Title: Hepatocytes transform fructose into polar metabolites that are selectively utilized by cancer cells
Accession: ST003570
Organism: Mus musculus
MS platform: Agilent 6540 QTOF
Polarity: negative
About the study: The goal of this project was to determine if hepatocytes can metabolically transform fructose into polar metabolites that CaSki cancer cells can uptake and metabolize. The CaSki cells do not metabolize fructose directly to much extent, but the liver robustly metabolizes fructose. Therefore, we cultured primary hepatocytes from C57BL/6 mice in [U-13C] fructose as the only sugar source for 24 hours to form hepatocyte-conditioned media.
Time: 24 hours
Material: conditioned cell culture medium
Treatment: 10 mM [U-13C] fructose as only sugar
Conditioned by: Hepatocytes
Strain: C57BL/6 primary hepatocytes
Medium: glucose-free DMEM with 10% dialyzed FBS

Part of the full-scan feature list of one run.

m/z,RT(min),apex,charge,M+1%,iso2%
173.005,16.12,8.8e2,-,-,-
448.902,16.12,8.6e2,-,-,-
196.941,16.13,1.6e3,-,-,-
726.805,16.15,1.1e3,-,-,-
338.976,16.17,1.4e3,-,-,-
351.929,16.17,1.2e3,-,-,-
683.272,16.18,7.5e2,-,-,-
220.921,16.18,7.0e2,-,-,-
191.135,16.20,1.6e3,-,-,-
151.001,16.20,7.4e2,-,-,-
125.904,16.22,8.5e2,-,-,-
350.321,16.23,1.0e3,-,-,-
430.298,16.23,8.2e2,-,-,-
280.989,16.25,1.0e3,-,-,-
703.636,16.25,7.6e2,-,-,-
448.894,16.27,8.5e2,-,-,-
392.881,16.30,1.6e3,-,-,-
430.294,16.30,9.0e2,-,-,-
200.960,16.32,8.8e2,-,-,-
488.973,16.32,7.8e2,-,-,-
350.314,16.33,9.7e2,-,-,-
351.812,16.33,8.6e2,-,-,-
245.882,16.33,7.8e2,-,-,-
175.964,16.37,1.6e3,-,-,-
200.956,16.37,1.2e3,-,-,-
346.869,16.37,1.0e3,-,-,-
268.995,16.37,9.0e2,-,-,-
240.999,16.37,8.8e2,-,-,-
374.883,16.38,9.5e2,-,-,-
448.898,16.38,8.7e2,-,-,-
194.929,16.40,1.2e3,-,-,-
118.998,16.40,7.6e2,-,-,-
193.023,16.42,1.2e3,-,-,-
107.935,16.42,8.3e2,-,-,-
58.030,16.42,8.2e2,-,-,-
125.902,16.43,7.6e2,-,-,-
115.005,16.43,7.0e2,-,-,-
430.289,16.45,9.6e2,-,-,-
114.936,16.45,8.5e2,-,-,-
351.818,16.45,7.5e2,2,63,-
982.012,16.47,7.8e2,-,-,-
194.874,16.47,7.0e2,-,-,-
191.134,16.48,1.6e3,-,-,-
171.001,16.50,8.3e2,-,-,-
372.910,16.50,7.5e2,-,-,-
328.908,16.52,1.3e3,-,-,-
350.319,16.52,9.6e2,-,-,-
249.977,16.53,2.2e3,-,-,-
338.975,16.53,1.5e3,-,-,-
330.907,16.55,8.1e2,-,-,-
564.933,16.55,6.9e2,-,-,-
280.993,16.57,1.1e3,-,-,-
444.980,16.57,9.0e2,-,-,-
726.810,16.57,8.7e2,-,-,-
176.961,16.58,1.8e3,-,-,-
283.266,16.58,7.4e2,-,-,-
390.990,16.60,6.8e2,-,-,-
342.315,16.62,1.2e3,-,-,-
488.965,16.62,7.5e2,-,-,-
338.978,16.65,1.5e3,-,-,-
274.885,16.67,1.7e3,-,-,-
703.638,16.67,7.3e2,-,-,-
342.310,16.68,1.5e3,-,-,-
193.026,16.68,1.0e3,-,-,-
274.924,16.70,9.8e2,-,-,-
194.927,16.72,8.9e2,-,-,-
95.984,16.73,8.3e2,-,-,-
241.001,16.73,7.3e2,-,-,-
490.969,16.85,1.3e3,-,-,-
200.959,16.85,8.7e2,-,-,-
374.880,16.87,8.2e2,-,-,-
191.135,16.88,1.5e3,-,-,-
548.874,16.88,1.0e3,-,-,-
294.182,16.88,7.1e2,-,-,-
173.005,16.88,6.9e2,-,-,-
328.910,16.90,1.5e3,-,-,-
193.026,16.90,1.2e3,-,-,-
200.955,16.90,1.1e3,-,-,-
564.934,16.90,6.9e2,-,-,-
149.011,16.92,9.6e2,-,-,-
352.931,16.93,9.9e2,-,-,-
438.971,16.95,1.0e3,-,-,-
125.901,16.95,8.9e2,-,-,-
346.876,16.97,1.0e3,-,-,-
103.004,17.00,1.1e3,-,-,-
118.999,17.00,7.0e2,-,-,-
444.984,17.02,1.2e3,-,-,-
180.995,17.02,7.8e2,-,-,-
240.996,17.02,7.0e2,-,-,-
238.926,17.05,9.3e2,-,-,-
241.001,17.08,8.7e2,-,-,-
194.871,17.08,7.9e2,-,-,-
342.308,17.10,8.8e2,-,-,-
514.943,17.10,7.1e2,-,-,-
274.887,17.12,1.2e3,-,-,-
403.840,17.15,8.1e2,-,-,-
196.867,17.15,7.9e2,-,-,-
171.001,17.15,7.8e2,-,-,-
58.031,17.20,1.0e3,-,-,-
352.930,17.20,8.5e2,-,-,-
372.971,17.20,8.5e2,-,-,-
240.998,17.20,8.4e2,-,-,-
388.972,17.22,1.5e3,-,-,-
230.989,17.22,1.2e3,-,-,-
282.983,17.23,1.2e3,-,-,-
683.275,17.27,1.4e3,-,-,-
346.873,17.27,1.3e3,-,-,-
160.951,17.27,8.4e2,-,-,-
348.876,17.28,9.1e2,-,-,-
114.940,17.28,8.4e2,-,-,-
390.989,17.28,7.0e2,-,-,-
255.237,17.30,1.7e3,-,-,-
488.970,17.30,9.1e2,-,-,-
210.981,17.30,7.3e2,-,-,-
324.980,17.32,2.5e3,-,-,-
372.905,17.32,1.2e3,-,-,-
193.029,17.32,9.6e2,-,-,-
200.958,17.35,7.6e2,-,-,-
95.982,17.37,1.0e3,-,-,-
490.971,17.38,1.3e3,-,-,-
594.967,17.38,8.1e2,-,-,-
196.941,17.42,1.3e3,-,-,-
193.025,17.42,8.6e2,-,-,-
548.873,17.43,1.6e3,-,-,-
651.812,17.45,1.0e3,-,-,-
428.840,17.45,8.5e2,-,-,-
561.881,17.45,8.4e2,-,-,-
290.994,17.45,8.3e2,-,-,-
544.972,17.45,8.3e2,-,-,-
338.975,17.47,2.1e3,-,-,-
60.994,17.47,1.3e3,-,-,-
338.912,17.47,1.3e3,-,-,-
348.879,17.47,8.3e2,-,-,-
282.989,17.47,7.1e2,-,-,-
348.872,17.48,9.9e2,-,-,-
649.814,17.48,9.7e2,-,-,-
240.996,17.48,9.3e2,-,-,-
419.839,17.48,7.8e2,-,-,-
170.998,17.50,9.0e2,-,-,-
461.900,17.50,7.8e2,-,-,-
488.969,17.50,7.1e2,-,-,-
191.135,17.52,1.3e3,-,-,-
426.840,17.53,8.6e2,-,-,-
392.875,17.53,7.8e2,-,-,-
283.267,17.55,1.4e3,-,-,-
419.846,17.55,8.0e2,-,-,-
210.981,17.58,7.1e2,-,-,-
87.006,17.58,7.1e2,-,-,-
196.870,17.60,8.9e2,-,-,-
494.970,17.62,9.8e2,-,-,-
570.853,17.62,7.4e2,-,-,-
746.818,17.63,7.9e2,-,-,-
982.007,17.65,1.0e3,-,-,-
95.982,17.65,9.8e2,-,-,-
330.910,17.67,2.2e3,-,-,-
194.871,17.67,9.7e2,-,-,-
234.928,17.70,2.8e3,-,-,-
417.842,17.72,9.8e2,-,-,-
138.988,17.73,1.5e3,-,-,-
280.987,17.73,1.1e3,-,-,-
426.845,17.75,9.0e2,-,-,-
252.937,17.77,2.5e3,-,-,-
196.942,17.77,1.1e3,-,-,-
348.875,17.77,8.8e2,-,-,-
150.997,17.78,1.3e3,-,-,-
107.936,17.78,1.1e3,-,-,-
142.016,17.78,9.6e2,-,-,-
372.976,17.80,7.6e2,-,-,-
348.870,17.83,9.2e2,-,-,-
394.884,17.83,7.2e2,-,-,-
356.174,17.85,8.3e2,-,-,-
140.984,17.88,1.3e3,-,-,-
338.972,17.88,1.3e3,-,-,-
125.901,17.88,1.1e3,-,-,-
147.031,17.88,7.3e2,-,-,-
207.022,17.92,7.2e2,-,-,-
235.957,17.93,1.9e3,-,-,-
494.973,17.95,1.1e3,-,-,-
284.273,17.95,7.3e2,-,-,-
262.957,17.97,1.2e3,-,-,-
175.068,17.97,1.1e3,-,-,-
356.178,17.97,8.4e2,-,-,-
60.994,17.98,1.2e3,-,-,-
112.987,17.98,9.5e2,-,-,-
488.969,18.00,7.1e2,-,-,-
175.960,18.00,6.9e2,-,-,-
196.940,18.02,1.3e3,-,-,-
388.973,18.02,8.6e2,-,-,-
594.969,18.03,1.1e3,-,-,-
348.874,18.03,1.0e3,-,-,-
128.037,18.08,8.8e2,-,-,-
104.001,18.08,8.1e2,-,-,-
135.032,18.08,6.8e2,-,-,-
210.981,18.10,7.2e2,-,-,-
644.968,18.12,1.2e3,-,-,-
178.845,18.13,1.0e3,-,-,-
683.273,18.13,7.6e2,-,-,-
123.990,18.15,7.2e2,-,-,-
290.996,18.20,7.8e2,-,-,-
177.005,18.20,7.6e2,-,-,-
